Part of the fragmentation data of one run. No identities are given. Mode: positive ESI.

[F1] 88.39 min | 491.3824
m/z          abundance
-------------------------
474.3702     28
473.4690     100
464.5378     13
459.3234     9
450.5451     19
448.9921     14
443.1664     15
435.0835     19
433.4483     15
431.4725     20
430.6858     16
421.1712     10
417.3833     12
406.2902     30
403.2842     20
381.0999     15
366.7938     10
351.2360     17
350.3418     19
309.3081     15
300.3528     13
290.1278     11
276.2025     11
270.3049     22
249.1551     17
182.8557     20
175.2281     10
151.1211     12

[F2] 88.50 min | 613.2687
m/z          abundance
-------------------------
596.2641     100
595.1797     24
554.5571     6
538.2328     4
535.3953     4
530.4709     5
529.0997     6
528.1313     13
513.1067     4
496.7290     3
470.4835     6
455.2802     3
440.4507     3
383.2645     4
359.0893     5
358.1260     9
357.0943     5
356.0967     6
340.0497     31
239.2208     40

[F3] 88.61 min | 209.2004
m/z          abundance
-------------------------
190.9511     79
182.1409     12
166.9987     64
149.0151     100
139.1376     8

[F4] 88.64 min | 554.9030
m/z          abundance
-------------------------
538.4488     9
537.7672     100
536.5750     20
499.5357     3
497.2574     6
495.3487     5
494.5664     5
470.2856     27
468.8089     3
415.2067     4
412.8359     3
401.4286     3

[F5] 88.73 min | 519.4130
m/z          abundance
-------------------------
503.3693     18
502.1402     51
501.3721     100
492.3894     17
487.5033     13
483.5290     19
475.8370     23
463.5344     15
461.4998     27
460.3402     18
459.3951     53
443.6859     11
435.1537     30
434.0698     25
425.4088     14
407.4287     12
401.3356     25
384.0537     20
361.7513     18
339.2469     21
327.2766     14
319.3439     54
287.1547     11
281.1574     13
263.1573     12
249.1325     16
238.1936     11
235.2726     18

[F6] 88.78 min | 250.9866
m/z          abundance
-------------------------
250.9869     100
241.9868     65
223.9763     20
176.0525     4
167.9928     4

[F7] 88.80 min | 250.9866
m/z          abundance
-------------------------
233.7742     9
233.1632     100
221.8994     4
215.2587     23
209.0062     24
205.2023     11
194.9396     12
193.1748     8
191.2153     13
188.9561     6
187.1220     4
181.1245     10
177.0540     15
175.9147     14
175.0289     39
168.0956     3
166.9179     3
165.0451     8
164.0884     3
149.1603     9
147.1828     4
137.1376     3
135.1441     11
123.1240     37
113.0374     4
109.0676     8
84.1153      3
59.0266      8

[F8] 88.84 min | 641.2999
m/z          abundance
-------------------------
624.1378     100
622.7095     9
339.9487     19
283.2363     6
267.2550     55

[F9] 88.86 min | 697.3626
m/z          abundance
-------------------------
680.3564     76
679.6826     35
678.5472     12
675.0114     12
638.4217     7
637.1730     3
599.7692     3
580.6750     25
573.5640     5
552.5283     8
549.5444     3
339.8970     38
323.3735     100
311.3213     9

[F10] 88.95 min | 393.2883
m/z          abundance
-------------------------
376.3455     87
375.4168     38
350.9594     8
347.3099     3
331.2846     4
319.3796     11
312.1871     4
309.2358     7
301.2317     3
281.1948     100
280.1481     30
278.9950     5
275.0776     4
265.2841     8
263.1590     7
261.8387     7
239.1880     10
169.0429     17
168.1161     15
161.9987     5
151.0360     36
150.0332     57
149.0954     72
115.1263     5
114.1462     16
113.1525     17

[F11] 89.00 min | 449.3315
m/z          abundance
-------------------------
431.4098     12
392.3211     4
391.2347     6
371.2231     3
309.3040     21
308.2706     24
307.3381     11
291.1532     78
290.1120     100
289.0533     27
151.0927     5
150.0431     9
149.1403     4
141.1040     80
100.1375     11
85.1096      31

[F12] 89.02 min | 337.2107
m/z          abundance
-------------------------
320.3002     17
319.3391     100
295.3669     6
281.2561     6
279.0227     17
265.2194     7
256.0332     6
252.7823     43
244.2709     11
211.2652     8
201.1090     4
191.1528     6
179.0653     17
169.9616     5
168.1396     9
121.1044     5
113.0600     14
99.1008      7
96.0331      4

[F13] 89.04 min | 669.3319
m/z          abundance
-------------------------
652.2340     100
650.7439     5
609.2994     3
552.7064     15
436.0888     5
340.0572     18
312.3289     5
295.3163     64
283.3205     4

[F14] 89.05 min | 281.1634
m/z          abundance
-------------------------
274.7995     18
226.8992     13
151.0276     84
150.0262     100
149.0235     68

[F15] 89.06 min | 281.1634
m/z          abundance
-------------------------
264.2400     4
263.2238     12
207.0471     100
206.1167     38
205.2008     15
180.0366     3
151.0426     13
150.0271     16
149.0374     9

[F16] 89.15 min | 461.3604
m/z          abundance
-------------------------
443.7749     3
321.1968     29
307.2665     40
303.1176     76
289.1038     100
149.0450     9
141.1260     72
99.1109      45
83.1116      5

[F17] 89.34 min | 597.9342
m/z          abundance
-------------------------
581.4855     100
580.8697     64
579.9569     18
579.2250     61
554.2239     22
539.1677     72
538.3571     61
525.3654     26
513.1644     81
512.1562     36
511.3804     22
510.0466     34
504.7372     39
498.3674     34
493.6727     31
475.3555     18
471.3590     58
470.2997     19
469.3293     18
467.5132     19
428.1090     22
409.3443     20
371.2044     19
359.3495     17
336.2661     24
306.2494     37
299.1404     19
185.1939     18

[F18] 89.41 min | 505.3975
m/z          abundance
-------------------------
497.1783     100
493.8521     54
488.1550     54
487.3568     82
478.6521     28
477.5031     37
470.2280     20
465.1612     13
459.6896     12
444.7933     26
431.4436     20
421.0549     23
420.3678     34
387.2703     16
375.1714     23
364.2624     22
360.0751     25
359.4265     20
335.2908     40
331.2555     14
321.3687     25
309.3464     17
301.3485     19
281.2001     13
263.2617     32
225.2428     11
151.1916     39
132.9784     19

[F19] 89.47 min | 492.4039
m/z          abundance
-------------------------
484.5037     38
483.8844     40
476.5251     20
475.4580     51
474.4593     100
465.4578     8
462.6884     13
456.4672     15
449.4446     11
447.3548     72
436.3978     42
434.3518     16
433.2781     9
432.2944     17
424.4823     14
408.2925     15
405.2376     8
379.1868     12
356.7841     9
329.2833     11
320.1935     7
307.9724     24
271.3243     25
266.0388     9
264.2914     11
239.0071     16
237.2127     8
208.2495     8

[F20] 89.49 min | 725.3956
m/z          abundance
-------------------------
717.1043     21
709.2734     6
708.4271     45
707.7366     29
706.7776     5
698.5950     4
689.3682     9
667.5993     8
666.5460     50
665.4133     6
664.6495     4
651.6389     7
643.3400     4
640.5682     5
638.6085     6
627.5172     22
608.7065     80
605.8437     5
597.8729     6
578.1807     5
365.3815     10
364.2864     11
352.1068     7
351.2768     100
340.1644     16
333.4098     17
273.7053     5
164.1291     5

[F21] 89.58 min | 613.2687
m/z          abundance
-------------------------
596.2164     100
595.3257     26
593.4821     4
586.5732     6
577.6249     5
572.8556     4
557.2968     6
554.9956     4
552.8694     4
527.9055     6
525.2589     5
497.5816     5
496.0986     5
469.3923     3
407.4769     3
358.1996     11
357.0767     10
356.1869     21
354.9846     4
353.1716     4
349.2203     3
340.1156     18
325.2691     4
282.0802     4
264.2974     4
219.2341     3

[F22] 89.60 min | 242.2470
m/z          abundance
-------------------------
200.0432     5
199.0670     5
197.2486     4
196.2379     22
185.2111     5
184.2214     100
183.0738     38
182.0732     60
169.1711     14
166.1573     3
161.9994     3
156.1939     9
155.1319     4
101.0788     35
71.0475      8

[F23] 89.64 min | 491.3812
m/z          abundance
-------------------------
483.3716     30
475.2109     11
474.4945     31
473.4696     100
464.4067     14
461.1791     11
450.0160     10
445.5262     9
433.2954     13
432.1738     26
417.5017     8
408.4854     15
406.1936     26
404.3840     9
393.3461     12
389.1155     12
379.2151     17
377.8685     15
357.1677     9
327.0155     15
320.2504     8
292.2616     10
276.2397     8
270.2568     28
247.2094     8
225.0889     10
179.0821     10
151.1794     9

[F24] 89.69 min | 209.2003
m/z          abundance
-------------------------
190.9903     85
182.2112     10
167.0591     50
149.0170     100

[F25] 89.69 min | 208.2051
m/z          abundance
-------------------------
208.2053     100
100.1116     1

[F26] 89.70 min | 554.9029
m/z          abundance
-------------------------
536.6006     39
363.9333     10
348.2542     10
326.6616     12
301.3327     12
298.3369     49
297.3340     100
296.3294     39
286.1887     11
201.8082     11
197.8092     9
114.1335     10
112.9133     10

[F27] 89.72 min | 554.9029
m/z          abundance
-------------------------
538.5793     6
537.7667     100
536.5599     18
497.0542     7
495.2625     5
470.3265     18
469.2630     6
296.1117     4

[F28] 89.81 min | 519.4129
m/z          abundance
-------------------------
509.9491     28
504.5493     20
502.4577     73
501.4446     100
475.4451     23
464.6585     19
463.4439     22
462.1132     16
461.1777     35
459.3928     26
443.3516     16
431.2956     17
426.5247     27
417.1847     20
409.3286     20
393.2999     20
379.4578     27
376.2799     28
367.2856     18
319.3348     21
295.2009     34
285.2659     41
263.2630     30
250.1319     27
211.1067     17
207.1942     19
179.2053     24
123.1081     16

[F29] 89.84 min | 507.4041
m/z          abundance
-------------------------
468.6760     62
412.6731     55
393.9607     60
366.2501     54
323.0034     65
311.1953     55
191.1063     100
188.9299     69
185.9794     55
152.1495     61
114.8444     58
112.9678     52
94.0394      58

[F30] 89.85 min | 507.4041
m/z          abundance
-------------------------
498.9462     28
495.4008     18
490.3853     100
489.3842     58
466.1812     31
450.9124     19
449.2515     16
446.9893     68
435.5005     18
423.8643     18
423.0366     26
422.0832     63
396.2378     15
395.2126     47
379.8933     10
379.2124     11
365.3138     15
272.0226     12
271.2848     18
257.1057     10
251.2514     19
243.1545     11
233.9877     17
225.0574     18
201.2269     20
185.0218     15
163.1949     27
137.1265     12

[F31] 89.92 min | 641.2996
m/z          abundance
-------------------------
624.1754     100
622.7026     7
581.6390     4
524.6539     3
340.0705     14
267.3217     40
249.3161     5

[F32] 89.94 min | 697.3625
m/z          abundance
-------------------------
680.3799     100
679.5884     26
678.5726     23
652.2934     4
639.6602     10
610.7040     4
599.6160     7
580.7386     17
552.7161     4
427.4768     5
393.3785     4
340.0547     18
323.3998     100
312.3125     6
311.3492     14
305.2449     12

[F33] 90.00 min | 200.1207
m/z          abundance
-------------------------
183.0546     100
182.0689     73
160.0216     50
159.0395     22
154.8665     9
154.0249     49
153.0627     8
146.1166     7
142.1124     28
141.0454     14
129.9710     5
123.1299     12
116.0954     18
103.0780     14
97.1022      7

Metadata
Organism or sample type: Homo sapiens
Acquired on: LTQ Orbitrap Velos
This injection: method: lipidomics, positive mode, HSS T3 column, LTQ Orbitrap Velos; treatment: icMERS-CoV infection; material: primary human microvascular endothelial cells; extract: MPLEx chloroform phase (lipids); time: 12 h
Dataset: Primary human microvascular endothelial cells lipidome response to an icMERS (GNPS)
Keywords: omics, lipidomics, MERS-CoV
